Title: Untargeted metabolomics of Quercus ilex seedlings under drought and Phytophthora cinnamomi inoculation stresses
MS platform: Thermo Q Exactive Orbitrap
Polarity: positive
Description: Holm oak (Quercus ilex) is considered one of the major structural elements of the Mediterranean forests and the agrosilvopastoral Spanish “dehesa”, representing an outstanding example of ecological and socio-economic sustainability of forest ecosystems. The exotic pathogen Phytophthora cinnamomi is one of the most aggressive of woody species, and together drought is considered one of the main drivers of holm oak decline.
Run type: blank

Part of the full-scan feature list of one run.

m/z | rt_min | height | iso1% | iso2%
150.0178 | 10.64 | 2.1e5 | - | -
110.0598 | 10.64 | 2.1e5 | - | -
416.4243 | 10.65 | 5.5e5 | - | -
174.9879 | 10.65 | 5.4e5 | - | -
285.1669 | 10.65 | 2.7e5 | - | -
158.9974 | 10.65 | 2.7e5 | - | -
267.1928 | 10.65 | 2.7e5 | - | -
554.8536 | 10.65 | 2.5e5 | - | -
164.9900 | 10.65 | 2.5e5 | - | -
167.0675 | 10.65 | 2.3e5 | - | -
251.1249 | 10.65 | 2.1e5 | - | -
295.2240 | 10.65 | 5.3e5 | - | -
270.9099 | 10.65 | 2.5e5 | - | -
278.9226 | 10.65 | 2.3e5 | - | -
143.9503 | 10.65 | 2.2e5 | - | -
335.2550 | 10.66 | 2.1e6 | 20 | -
150.1275 | 10.66 | 2.9e5 | - | -
362.8747 | 10.66 | 2.4e5 | - | -
365.2655 | 10.66 | 6.3e5 | - | -
281.2447 | 10.66 | 6.1e5 | - | -
193.0554 | 10.66 | 3.3e5 | - | -
227.0886 | 10.66 | 3.1e5 | - | -
209.0780 | 10.66 | 3.0e5 | - | -
199.1302 | 10.66 | 2.3e5 | - | -
107.0005 | 10.66 | 2.2e5 | - | -
376.3177 | 10.67 | 9.5e5 | - | -
176.9825 | 10.67 | 3.1e5 | - | -
193.1309 | 10.67 | 2.3e5 | - | -
136.0040 | 10.67 | 2.8e5 | - | -
87.0830 | 10.68 | 3.8e5 | - | -
677.4800 | 10.68 | 3.1e5 | - | -
672.5245 | 10.68 | 3.1e5 | - | -
397.2918 | 10.68 | 2.9e5 | - | -
589.4274 | 10.68 | 1.1e6 | 37 | -
584.4721 | 10.68 | 8.1e5 | - | -
107.0700 | 10.68 | 6.2e5 | - | -
633.4533 | 10.68 | 6.1e5 | - | -
628.4982 | 10.68 | 4.5e5 | - | -
435.3671 | 10.68 | 3.4e5 | - | -
408.3675 | 10.69 | 2.4e6 | 24 | -
545.4013 | 10.69 | 1.9e6 | 30 | -
452.3936 | 10.69 | 1.7e6 | 26 | -
496.4198 | 10.69 | 1.6e6 | 29 | -
364.3414 | 10.69 | 1.5e6 | - | -
540.4459 | 10.69 | 1.2e6 | 29 | -
391.3410 | 10.69 | 8.9e5 | - | -
151.0961 | 10.69 | 7.6e5 | - | -
427.3021 | 10.69 | 4.1e5 | - | -
395.2760 | 10.69 | 3.6e5 | - | -
303.2313 | 10.70 | 1.2e6 | - | -
195.1224 | 10.70 | 4.4e5 | - | -
663.5634 | 10.70 | 4.7e5 | - | -
197.0060 | 10.70 | 3.1e5 | - | -
85.9628 | 10.70 | 2.9e5 | - | -
104.0097 | 10.70 | 2.6e5 | - | -
133.0395 | 10.70 | 2.5e5 | - | -
176.9223 | 10.71 | 7.3e5 | - | -
291.2290 | 10.71 | 5.1e5 | - | -
351.2865 | 10.71 | 3.7e5 | - | -
313.2731 | 10.71 | 3.6e5 | - | -
197.1144 | 10.71 | 3.3e5 | - | -
124.0755 | 10.71 | 3.1e5 | - | -
71.9880 | 10.71 | 2.8e5 | - | -
201.1192 | 10.71 | 2.7e5 | - | -
368.8917 | 10.71 | 2.2e5 | - | -
131.1621 | 10.71 | 3.2e5 | - | -
140.9954 | 10.71 | 2.4e5 | - | -
138.0548 | 10.72 | 3.4e5 | - | -
106.0403 | 10.72 | 2.3e5 | - | -
249.1845 | 10.72 | 1.9e6 | - | -
320.2345 | 10.72 | 6.8e5 | - | -
161.0958 | 10.72 | 6.2e5 | - | -
181.0013 | 10.72 | 3.0e5 | - | -
217.0679 | 10.72 | 2.5e5 | - | -
361.2342 | 10.73 | 2.4e6 | 20 | -
265.1788 | 10.73 | 3.9e5 | - | -
177.0908 | 10.73 | 3.1e5 | - | -
124.9721 | 10.73 | 2.7e5 | - | -
318.1180 | 10.73 | 2.7e5 | - | -
270.9099 | 10.73 | 2.3e5 | - | -
162.9068 | 10.73 | 3.2e5 | - | -
628.1938 | 10.73 | 3.2e5 | - | -
554.8539 | 10.73 | 2.4e5 | - | -
167.0492 | 10.73 | 2.2e5 | - | -
270.2787 | 10.74 | 3.7e5 | - | -
166.0641 | 10.74 | 3.0e5 | - | -
292.2606 | 10.74 | 2.8e5 | - | -
312.3617 | 10.74 | 2.7e5 | - | -
389.2503 | 10.74 | 2.7e5 | - | -
124.0391 | 10.74 | 2.3e5 | - | -
347.2550 | 10.74 | 4.2e5 | - | -
362.8745 | 10.74 | 3.0e5 | - | -
143.0677 | 10.74 | 2.9e5 | - | -
210.0065 | 10.74 | 2.6e5 | - | -
200.9734 | 10.74 | 2.5e5 | - | -
150.0081 | 10.74 | 2.2e5 | - | -
449.3710 | 10.75 | 4.7e5 | - | -
301.1229 | 10.75 | 2.2e5 | - | -
193.1309 | 10.75 | 2.7e5 | - | -
415.2361 | 10.76 | 1.7e6 | - | -
369.2396 | 10.76 | 1.3e6 | 22 | -
331.2836 | 10.76 | 1.1e6 | - | -
348.3101 | 10.76 | 8.8e5 | - | -
313.2732 | 10.76 | 5.5e5 | - | -
421.2530 | 10.76 | 4.9e5 | - | -
164.1278 | 10.76 | 2.9e5 | - | -
267.1928 | 10.76 | 2.7e5 | - | -
131.1621 | 10.76 | 2.5e5 | - | -
140.9955 | 10.76 | 2.8e5 | - | -
127.0725 | 10.76 | 2.6e5 | - | -
89.0595 | 10.76 | 2.3e5 | - | -
189.0430 | 10.77 | 2.8e5 | - | -
206.9873 | 10.77 | 2.7e5 | - | -
346.9570 | 10.77 | 2.5e5 | - | -
223.0486 | 10.77 | 3.1e5 | - | -
281.1721 | 10.77 | 2.7e5 | - | -
307.2240 | 10.77 | 2.7e5 | - | -
251.1248 | 10.77 | 2.6e5 | - | -
285.1669 | 10.77 | 2.3e5 | - | -
201.1180 | 10.78 | 4.1e5 | - | -
429.3180 | 10.78 | 2.6e5 | - | -
214.9882 | 10.78 | 2.6e5 | - | -
363.2499 | 10.78 | 3.9e5 | - | -
103.0751 | 10.78 | 2.8e5 | - | -
215.9476 | 10.78 | 2.5e5 | - | -
133.0395 | 10.79 | 2.9e5 | - | -
164.0011 | 10.79 | 2.7e5 | - | -
335.2425 | 10.79 | 2.6e5 | - | -
368.4244 | 10.80 | 1.4e6 | 28 | -
249.1845 | 10.80 | 1.3e6 | - | -
319.1940 | 10.80 | 1.1e6 | - | -
365.1995 | 10.80 | 9.1e5 | - | -
325.2111 | 10.80 | 8.0e5 | - | -
335.1660 | 10.80 | 6.4e5 | - | -
351.2202 | 10.80 | 5.7e5 | - | -
386.3984 | 10.80 | 3.4e5 | - | -
225.9992 | 10.80 | 2.7e5 | - | -
140.9954 | 10.80 | 2.9e5 | - | -
235.1690 | 10.80 | 2.9e5 | - | -
414.2689 | 10.80 | 2.7e5 | - | -
152.0457 | 10.80 | 2.4e5 | - | -
281.2447 | 10.81 | 8.3e5 | - | -
143.0676 | 10.81 | 2.8e5 | - | -
116.9900 | 10.81 | 8.3e5 | - | -
545.4014 | 10.81 | 7.1e5 | - | -
589.4273 | 10.81 | 4.9e5 | - | -
540.4460 | 10.81 | 4.1e5 | - | -
197.0060 | 10.81 | 3.6e5 | - | -
496.4200 | 10.81 | 3.5e5 | - | -
223.1663 | 10.81 | 2.3e5 | - | -
457.3489 | 10.82 | 1.6e6 | 28 | -
501.3751 | 10.82 | 1.2e6 | - | -
441.2515 | 10.82 | 5.4e5 | - | -
452.3937 | 10.82 | 3.2e5 | - | -
164.1277 | 10.82 | 3.0e5 | - | -
354.4088 | 10.82 | 2.9e5 | - | -
413.3229 | 10.82 | 2.0e6 | 27 | -
340.3932 | 10.82 | 1.1e6 | - | -
395.2552 | 10.82 | 4.5e5 | - | -
303.2889 | 10.82 | 4.0e5 | - | -
329.1929 | 10.82 | 3.2e5 | - | -
124.9721 | 10.82 | 2.7e5 | - | -
389.2506 | 10.82 | 2.5e5 | - | -
189.0431 | 10.82 | 2.5e5 | - | -
438.5028 | 10.82 | 2.2e5 | - | -
408.3675 | 10.83 | 4.0e5 | - | -
89.1152 | 10.83 | 3.1e5 | - | -
180.0280 | 10.83 | 3.0e5 | - | -
321.2759 | 10.83 | 2.6e5 | - | -
96.0417 | 10.83 | 2.4e5 | - | -
164.9889 | 10.83 | 4.0e5 | - | -
223.1299 | 10.83 | 2.8e5 | - | -
333.2395 | 10.83 | 2.7e5 | - | -
363.2862 | 10.83 | 2.6e5 | - | -
315.1771 | 10.83 | 2.6e5 | - | -
315.2887 | 10.83 | 2.6e5 | - | -
365.3019 | 10.84 | 1.1e6 | - | -
250.1773 | 10.84 | 5.7e5 | - | -
433.2403 | 10.84 | 4.5e5 | - | -
326.3776 | 10.84 | 3.1e5 | - | -
339.2874 | 10.84 | 2.7e5 | - | -
324.2162 | 10.84 | 2.5e5 | - | -
408.3076 | 10.84 | 1.3e6 | - | -
228.1955 | 10.84 | 5.8e5 | - | -
159.9688 | 10.84 | 3.7e5 | - | -
112.0755 | 10.84 | 2.5e5 | - | -
158.9974 | 10.84 | 2.3e5 | - | -
120.1016 | 10.85 | 2.7e5 | - | -
181.0008 | 10.85 | 2.5e5 | - | -
206.9873 | 10.85 | 2.4e5 | - | -
568.1902 | 10.85 | 2.3e5 | - | -
301.1229 | 10.85 | 2.2e5 | - | -
218.9939 | 10.85 | 2.2e5 | - | -
139.9876 | 10.86 | 3.0e5 | - | -
94.0649 | 10.86 | 2.4e5 | - | -
167.9877 | 10.86 | 3.3e5 | - | -
241.1042 | 10.86 | 2.9e5 | - | -
181.0288 | 10.86 | 2.6e5 | - | -
203.0524 | 10.86 | 2.3e5 | - | -
110.0595 | 10.86 | 2.2e5 | - | -
210.0065 | 10.87 | 3.0e5 | - | -
106.0403 | 10.87 | 2.9e5 | - | -
133.0394 | 10.87 | 2.7e5 | - | -
278.8929 | 10.87 | 2.4e5 | - | -
483.1323 | 10.87 | 2.3e5 | - | -
365.2657 | 10.88 | 5.1e5 | - | -
377.2114 | 10.88 | 3.6e5 | - | -
138.0547 | 10.88 | 3.0e5 | - | -
383.2032 | 10.88 | 3.0e5 | - | -
116.9817 | 10.88 | 1.0e6 | - | -
149.0340 | 10.88 | 3.5e5 | - | -
116.9717 | 10.88 | 3.3e5 | - | -
399.2410 | 10.88 | 2.6e5 | - | -
305.2446 | 10.89 | 1.5e6 | 22 | -
349.2707 | 10.89 | 3.8e5 | - | -
133.9613 | 10.89 | 3.2e5 | - | -
96.0418 | 10.89 | 2.8e5 | - | -
200.9733 | 10.89 | 2.5e5 | - | -
210.0180 | 10.89 | 2.2e5 | - | -
107.0369 | 10.90 | 2.9e5 | - | -
251.1249 | 10.90 | 2.4e5 | - | -
349.1825 | 10.90 | 2.2e5 | - | -
238.9068 | 10.90 | 2.1e5 | - | -
397.2918 | 10.90 | 6.0e5 | - | -
339.2869 | 10.90 | 3.0e5 | - | -
150.0178 | 10.90 | 2.1e5 | - | -
71.9880 | 10.90 | 2.1e5 | - | -
318.1178 | 10.91 | 3.5e5 | - | -
267.1199 | 10.91 | 3.0e5 | - | -
156.0264 | 10.91 | 2.7e5 | - | -
340.9313 | 10.91 | 2.6e5 | - | -
408.3076 | 10.91 | 9.3e5 | - | -
411.3074 | 10.91 | 5.3e5 | - | -
455.3336 | 10.91 | 4.5e5 | - | -
131.1621 | 10.91 | 2.8e5 | - | -
295.1874 | 10.91 | 2.6e5 | - | -
346.9570 | 10.91 | 2.6e5 | - | -
140.9955 | 10.91 | 2.6e5 | - | -
123.0994 | 10.91 | 2.5e5 | - | -
301.1229 | 10.91 | 2.4e5 | - | -
213.0730 | 10.91 | 2.4e5 | - | -
622.8408 | 10.91 | 2.2e5 | - | -
112.0755 | 10.92 | 3.7e5 | - | -
329.1929 | 10.92 | 3.0e5 | - | -
262.2524 | 10.92 | 2.8e5 | - | -
217.0831 | 10.92 | 2.6e5 | - | -
243.1199 | 10.92 | 2.2e5 | - | -
634.8756 | 10.92 | 2.1e5 | - | -
367.2812 | 10.92 | 1.7e6 | 23 | -
104.0703 | 10.92 | 2.5e5 | - | -
315.2289 | 10.93 | 8.4e5 | - | -
447.2559 | 10.93 | 5.6e5 | - | -
389.2504 | 10.93 | 3.4e5 | - | -
193.1309 | 10.93 | 3.0e5 | - | -
405.2594 | 10.93 | 2.7e5 | - | -
217.0743 | 10.93 | 2.5e5 | - | -
100.1118 | 10.93 | 2.4e5 | - | -
377.3020 | 10.93 | 2.4e5 | - | -
138.0548 | 10.93 | 2.9e5 | - | -
284.2943 | 10.94 | 1.3e6 | - | -
306.2763 | 10.94 | 9.9e5 | - | -
133.0395 | 10.94 | 3.1e5 | - | -
702.2121 | 10.94 | 3.0e5 | - | -
235.0096 | 10.94 | 3.0e5 | - | -
281.1720 | 10.94 | 2.8e5 | - | -
429.3180 | 10.94 | 2.7e5 | - | -
230.9347 | 10.94 | 2.6e5 | - | -
381.2969 | 10.94 | 2.6e5 | - | -
409.2550 | 10.94 | 5.5e5 | - | -
257.1354 | 10.94 | 3.7e5 | - | -
89.9608 | 10.94 | 2.7e5 | - | -
284.9865 | 10.94 | 2.4e5 | - | -
206.9873 | 10.95 | 3.0e5 | - | -
164.0011 | 10.95 | 2.9e5 | - | -
434.8513 | 10.95 | 2.7e5 | - | -
162.9067 | 10.95 | 2.5e5 | - | -
339.2770 | 10.95 | 2.5e5 | - | -
332.2704 | 10.96 | 9.0e5 | - | -
71.9499 | 10.96 | 6.2e5 | - | -
71.9511 | 10.96 | 5.8e5 | - | -
663.5421 | 10.96 | 5.4e5 | - | -
363.1811 | 10.96 | 5.2e5 | - | -
414.4298 | 10.96 | 4.7e5 | - | -
343.2685 | 10.96 | 3.4e5 | - | -
483.3285 | 10.96 | 3.0e5 | - | -
71.9880 | 10.96 | 2.8e5 | - | -
278.9226 | 10.96 | 2.8e5 | - | -
128.1431 | 10.96 | 2.6e5 | - | -
120.1016 | 10.96 | 2.6e5 | - | -
199.1690 | 10.96 | 2.5e5 | - | -
350.3023 | 10.96 | 2.3e6 | 23 | -
341.1994 | 10.96 | 2.0e6 | - | -
525.3752 | 10.96 | 1.5e6 | 29 | -
373.2261 | 10.96 | 1.1e6 | - | -
343.1925 | 10.96 | 7.9e5 | - | -
375.2190 | 10.96 | 7.7e5 | - | -
295.1940 | 10.96 | 7.2e5 | - | -
406.2368 | 10.96 | 7.1e5 | - | -
359.2468 | 10.96 | 5.7e5 | - | -
569.4014 | 10.96 | 5.4e5 | - | -
374.2107 | 10.96 | 3.4e5 | - | -
139.9876 | 10.96 | 3.2e5 | - | -
203.0525 | 10.96 | 2.9e5 | - | -
176.9826 | 10.96 | 2.1e5 | - | -
481.3491 | 10.97 | 2.3e6 | 30 | -
437.3229 | 10.97 | 2.2e6 | 27 | -
155.0007 | 10.97 | 3.0e5 | - | -
132.0653 | 10.97 | 2.8e5 | - | -
466.5337 | 10.97 | 2.1e6 | 30 | -
349.1827 | 10.97 | 2.2e5 | - | -
645.5529 | 10.98 | 1.1e6 | 50 | -
164.9902 | 10.98 | 2.7e5 | - | -
217.0741 | 10.99 | 2.3e5 | - | -
306.2762 | 10.99 | 2.2e6 | 21 | -
133.0395 | 10.99 | 3.3e5 | - | -
107.0370 | 10.99 | 2.8e5 | - | -
284.2943 | 11.00 | 1.3e6 | - | -
339.2866 | 11.00 | 6.0e5 | - | -
74.0680 | 11.00 | 4.8e5 | - | -
136.0040 | 11.00 | 3.3e5 | - | -
591.2706 | 11.00 | 3.0e5 | - | -
104.1067 | 11.00 | 2.9e5 | - | -
189.0430 | 11.00 | 2.6e5 | - | -
227.0886 | 11.00 | 3.6e5 | - | -
324.2163 | 11.00 | 3.5e5 | - | -
127.0725 | 11.00 | 3.3e5 | - | -
497.3440 | 11.00 | 3.3e5 | - | -
197.1143 | 11.00 | 3.0e5 | - | -
141.0022 | 11.00 | 2.6e5 | - | -
193.0083 | 11.00 | 2.1e5 | - | -
201.0997 | 11.01 | 4.2e5 | - | -
146.0026 | 11.01 | 3.4e5 | - | -
277.2133 | 11.01 | 2.8e5 | - | -
381.2968 | 11.01 | 8.8e5 | - | -
337.1816 | 11.01 | 4.4e5 | - | -
267.1564 | 11.01 | 3.0e5 | - | -
249.1834 | 11.01 | 2.8e5 | - | -
367.2149 | 11.02 | 2.1e6 | 20 | 40
353.2355 | 11.02 | 1.6e6 | - | -
321.2094 | 11.02 | 1.3e6 | - | -
365.2445 | 11.02 | 6.1e5 | - | -
389.1965 | 11.02 | 4.9e5 | - | -
187.0573 | 11.02 | 3.0e5 | - | -
217.0679 | 11.02 | 2.8e5 | - | -
426.3932 | 11.02 | 4.8e5 | - | -
285.1669 | 11.02 | 2.9e5 | - | -
107.0701 | 11.02 | 2.3e5 | - | -
459.3208 | 11.03 | 9.6e5 | - | -
332.2918 | 11.03 | 9.1e5 | - | -
481.2525 | 11.03 | 8.9e5 | - | -
464.3726 | 11.03 | 6.6e5 | - | -
436.3412 | 11.03 | 6.2e5 | - | -
310.3100 | 11.03 | 4.2e5 | - | -
150.0081 | 11.03 | 3.5e5 | - | -
141.0908 | 11.03 | 3.2e5 | - | -
497.3950 | 11.03 | 2.6e5 | - | -
803.5416 | 11.03 | 2.1e6 | 60 | -
691.4169 | 11.03 | 1.0e6 | 33 | -
475.2361 | 11.03 | 8.5e5 | - | -
85.9628 | 11.03 | 2.7e5 | - | -
123.0994 | 11.03 | 2.5e5 | - | -
480.5493 | 11.04 | 4.4e5 | - | -
181.0288 | 11.04 | 3.9e5 | - | -
235.0096 | 11.04 | 3.0e5 | - | -
388.3416 | 11.04 | 6.8e5 | - | -
783.5730 | 11.04 | 6.3e5 | - | -
293.9342 | 11.04 | 3.3e5 | - | -
112.0755 | 11.04 | 3.3e5 | - | -
241.1770 | 11.04 | 3.0e5 | - | -
199.1688 | 11.04 | 2.8e5 | - | -
409.2705 | 11.05 | 1.1e6 | - | -
71.9880 | 11.05 | 2.9e5 | - | -
162.9067 | 11.05 | 2.3e5 | - | -
346.9568 | 11.05 | 3.3e5 | - | -
251.1249 | 11.05 | 3.2e5 | - | -
132.0653 | 11.05 | 3.1e5 | - | -
436.8789 | 11.05 | 2.8e5 | - | -
153.9481 | 11.06 | 2.8e5 | - | -
267.0323 | 11.06 | 2.5e5 | - | -
502.8383 | 11.06 | 2.5e5 | - | -
116.9898 | 11.06 | 1.0e6 | - | -
331.2084 | 11.06 | 6.8e5 | - | -
642.2091 | 11.06 | 3.9e5 | - | -
217.0741 | 11.06 | 3.8e5 | - | -
223.1300 | 11.06 | 3.2e5 | - | -
98.9611 | 11.06 | 2.6e5 | - | -
289.9247 | 11.07 | 2.9e5 | - | -
353.3019 | 11.08 | 9.0e5 | - | -
138.0547 | 11.08 | 3.2e5 | - | -
159.9688 | 11.09 | 3.5e5 | - | -
127.0475 | 11.09 | 3.1e5 | - | -
164.9907 | 11.09 | 2.7e5 | - | -
207.0987 | 11.09 | 2.5e5 | - | -
316.2114 | 11.09 | 3.9e5 | - | -
133.0394 | 11.09 | 3.3e5 | - | -
429.3179 | 11.09 | 3.1e5 | - | -
349.1826 | 11.09 | 2.9e5 | - | -
155.0007 | 11.09 | 2.9e5 | - | -
150.0178 | 11.09 | 2.7e5 | - | -
334.9144 | 11.09 | 2.6e5 | - | -
